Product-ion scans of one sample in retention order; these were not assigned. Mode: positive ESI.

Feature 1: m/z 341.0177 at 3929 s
Vs, above 50% of base peak:
281.1770 299.1048 323.1940
S, 20-50%:
209.1076 322.2704 325.0196 326.0768
M, 5-20%:
137.0594 183.0742 193.1080 211.1768 253.2379 265.2751 267.1805 295.1832 296.1995 305.3047 324.2553

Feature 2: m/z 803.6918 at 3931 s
Vs, above 50% of base peak:
183.9724
S, 20-50%:
662.6737 785.7661
M, 5-20%:
184.9641 185.9841 760.5791 784.7633
W, below 5%:
759.7821

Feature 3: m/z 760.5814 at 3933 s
Vs, above 50% of base peak:
183.9810
S, 20-50%:
619.6415
M, 5-20%:
280.9927 283.0008 364.2518 392.2908 431.1382 503.0770 504.2035 505.1269 742.7488 743.6720
W, below 5%:
184.7827 282.0527 369.3073 741.8000

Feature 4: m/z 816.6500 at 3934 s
Vs, above 50% of base peak:
184.0009
M, 5-20%:
185.0092 798.8588 799.8058
W, below 5%:
758.7402

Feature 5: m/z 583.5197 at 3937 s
Vs, above 50% of base peak:
267.2370 285.2448 327.3557 565.4540
S, 20-50%:
520.5371 523.4672 538.4529 566.5020
M, 5-20%:
235.1272 283.1854 313.2412 453.3643 503.4669 524.4583 525.5216 541.5847 547.4807 548.4531

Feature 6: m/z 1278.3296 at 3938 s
Vs, above 50% of base peak:
341.0650 355.0581 356.0417 371.1685 429.1411 445.1476 446.2526 1261.3319
S, 20-50%:
281.0368 324.9399 342.0227 372.1049 430.1785 519.1033
M, 5-20%:
281.9793 415.1340 504.1834 520.1652

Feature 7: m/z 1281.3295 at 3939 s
Vs, above 50% of base peak:
354.9390 429.1230 430.1541 431.0831 445.1643 446.1371
S, 20-50%:
281.1096 297.0938 325.9505 341.0319 343.0475 356.1420 370.9435 372.0156 373.0346 447.1003 503.2505 1263.4032

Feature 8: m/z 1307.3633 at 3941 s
Vs, above 50% of base peak:
342.0863 355.1143 429.8282 445.0582 1130.2335 1247.1624
S, 20-50%:
356.2393 371.1684 372.1314 641.8683 692.7010 717.7169 802.7222 1073.9962 1176.7401 1232.9644 1247.8766 1290.5054

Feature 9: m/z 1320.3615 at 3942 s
Vs, above 50% of base peak:
1303.4958
S, 20-50%:
766.5966 1115.2081 1148.9875 1264.6282 1287.3005 1304.2577
M, 5-20%:
814.1031 825.7634 1009.0559 1191.9454

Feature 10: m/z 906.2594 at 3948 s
Vs, above 50% of base peak:
221.0845 341.0183 355.0703 359.0290
S, 20-50%:
149.0450 225.0431 239.0950 281.0515 285.0100 299.0621 429.0891
M, 5-20%:
167.0555 266.9992 344.9769 400.9852 415.0370 418.9960 475.0039

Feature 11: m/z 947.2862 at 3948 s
Vs, above 50% of base peak:
883.9451 928.9597
S, 20-50%:
687.5437 859.7479 887.7020 902.0934 929.9783 930.8966
M, 5-20%:
431.7332 549.6411 673.8185 692.7031 704.6840 785.0225 820.7365 825.8641 862.8574 886.8412

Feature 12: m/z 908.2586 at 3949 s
Vs, above 50% of base peak:
149.0451 221.0847 225.0433 299.0623 341.0183 355.0705 356.0712 357.0682 359.0294 361.0266
S, 20-50%:
239.0952 281.0516 285.0101 342.0190 343.0168 360.0297 429.0893 431.0877

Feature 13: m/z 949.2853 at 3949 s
Vs, above 50% of base peak:
838.8475 864.8235 931.9073
S, 20-50%:
334.2378 725.4976 809.6547 814.8334 837.8588 886.0674 891.8801 913.2112
M, 5-20%:
567.8667 591.7648 641.6943 808.8633 839.9211 889.6135 931.0073

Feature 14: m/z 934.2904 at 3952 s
Vs, above 50% of base peak:
355.0695 429.1234 916.0164
S, 20-50%:
280.9985 506.2172 633.4139 823.6644 851.8038 889.3967 916.8475
M, 5-20%:
503.1135 648.7354 650.9673 678.6674 801.7997 828.9125 852.8513 890.0088

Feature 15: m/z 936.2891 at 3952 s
Vs, above 50% of base peak:
900.6649 918.7234
S, 20-50%:
267.2207 306.0338 357.1681 431.7072 587.5652 627.4193 634.5676 675.5449 676.5450 804.8501 834.6967 849.4451 876.7983 890.9724 904.4922 919.3333

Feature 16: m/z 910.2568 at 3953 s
Vs, above 50% of base peak:
149.0450 221.0845 225.0433 299.0624 343.0161 355.0702 356.0709 357.0676 359.0294 360.0291 361.0270
S, 20-50%:
223.0809 239.0952 281.0516 285.0097 301.0589 341.0184 362.0257

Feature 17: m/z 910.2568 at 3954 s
Vs, above 50% of base peak:
431.1406
S, 20-50%:
343.0543 355.0838 356.1078 357.0985 429.1231 430.1385 432.1197 433.1222
M, 5-20%:
266.9235 281.1435 283.0582 341.0747 342.0557 344.1118 358.0751 359.0900 893.3248

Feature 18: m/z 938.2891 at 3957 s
Vs, above 50% of base peak:
920.7224
S, 20-50%:
306.0176 820.7461 880.4292 919.9619
M, 5-20%:
307.0512 357.3179 474.3496 475.1151 639.5601 681.5171 682.4760 819.6807 825.8522 836.7041 875.6061 877.9409 878.7695

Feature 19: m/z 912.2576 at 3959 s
Vs, above 50% of base peak:
357.0936 431.1478 432.1159 433.0995
S, 20-50%:
343.0566 355.0887 356.0913 358.0871 359.0946 429.1294 430.1361 434.1014
M, 5-20%:
283.0359 342.0571 344.0364 345.0402 435.1096 895.2034

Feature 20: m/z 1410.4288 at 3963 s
Vs, above 50% of base peak:
502.2858 1060.0701 1167.3300 1202.4774 1350.3451 1380.5829 1392.4169
S, 20-50%:
928.0087 1012.1272 1049.8899 1054.2509
M, 5-20%:
1166.0475

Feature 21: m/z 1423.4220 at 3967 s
Vs, above 50% of base peak:
932.7897 1234.7507 1309.3021 1393.3903 1405.5040 1406.2662
S, 20-50%:
601.6378 717.5140 828.3970 931.4734 1092.0292 1205.1569 1386.3865
M, 5-20%:
547.3776 821.5499 871.5132 1342.2979 1365.0485

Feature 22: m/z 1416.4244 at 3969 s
Vs, above 50% of base peak:
653.1122 805.8632 1028.6353 1256.0521 1374.6595
S, 20-50%:
446.1711 843.6085 849.5593 1326.2898 1335.0177 1356.2750 1358.8143 1373.8466 1382.5083
M, 5-20%:
581.1171 851.6216 1053.1218 1074.4363

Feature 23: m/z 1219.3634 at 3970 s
Vs, above 50% of base peak:
371.0839 1185.3722 1202.9813
S, 20-50%:
327.0587 355.1346 445.1710 446.2911 882.9969 1147.3190 1157.1279 1160.1239 1163.2057 1202.0486
M, 5-20%:
267.2639 281.2752 892.0435 1072.8142 1111.4308

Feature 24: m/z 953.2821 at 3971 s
Vs, above 50% of base peak:
893.7412
S, 20-50%:
894.7648 935.2732
M, 5-20%:
769.7202 770.8523 809.8588 891.8169 895.7803 909.8978 936.1963
W, below 5%:
673.7719 807.8564 866.3928 916.8678

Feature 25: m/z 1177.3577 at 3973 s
Vs, above 50% of base peak:
237.0794
S, 20-50%:
238.0801
M, 5-20%:
163.0607 223.0640 239.0760 311.0985

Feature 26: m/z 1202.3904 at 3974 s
Vs, above 50% of base peak:
1126.4343
S, 20-50%:
837.7618 1125.1565 1143.3182 1185.3821 1186.1801
M, 5-20%:
311.2157 429.3619 756.3633 776.8824 838.7639 932.6597 990.2010 999.9807 1088.8715 1140.3212 1150.2539 1166.8657

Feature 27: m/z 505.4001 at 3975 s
Vs, above 50% of base peak:
283.0097 417.1286 460.3107 487.4516
S, 20-50%:
281.0365 282.0885 445.4267 488.3819
M, 5-20%:
221.1046 223.0803 343.0621 416.3906 442.3563 459.3358 469.4141 486.5728 489.0841 497.2589

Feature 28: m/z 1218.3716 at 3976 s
Vs, above 50% of base peak:
1200.2439 1201.0305
S, 20-50%:
341.0549 355.0963 371.1277 534.6055 588.3292 776.6317 837.6455 863.6323 956.8394 1003.1095 1050.1703 1144.1646 1158.0765 1182.3169
M, 5-20%:
841.9344 1136.8154

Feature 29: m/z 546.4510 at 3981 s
Vs, above 50% of base peak:
447.3752
S, 20-50%:
528.4707 529.3904
M, 5-20%:
483.2114 501.3976 527.5839
W, below 5%:
465.3674 486.4367

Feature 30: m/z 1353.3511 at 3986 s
Vs, above 50% of base peak:
355.0207 429.1610 445.1694
S, 20-50%:
281.1288 341.0414 356.0833 370.9927 372.0891 430.1382 446.1553
M, 5-20%:
324.9746 326.9937 342.0376 503.1642 519.3354 1250.8286 1272.3273 1335.3956

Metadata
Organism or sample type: Mus musculus
Acquired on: LTQ Orbitrap Velos Pro
Time: 7 days
Material: lung
Method: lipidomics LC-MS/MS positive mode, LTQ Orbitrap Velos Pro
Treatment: mock inoculation (PBS)
Data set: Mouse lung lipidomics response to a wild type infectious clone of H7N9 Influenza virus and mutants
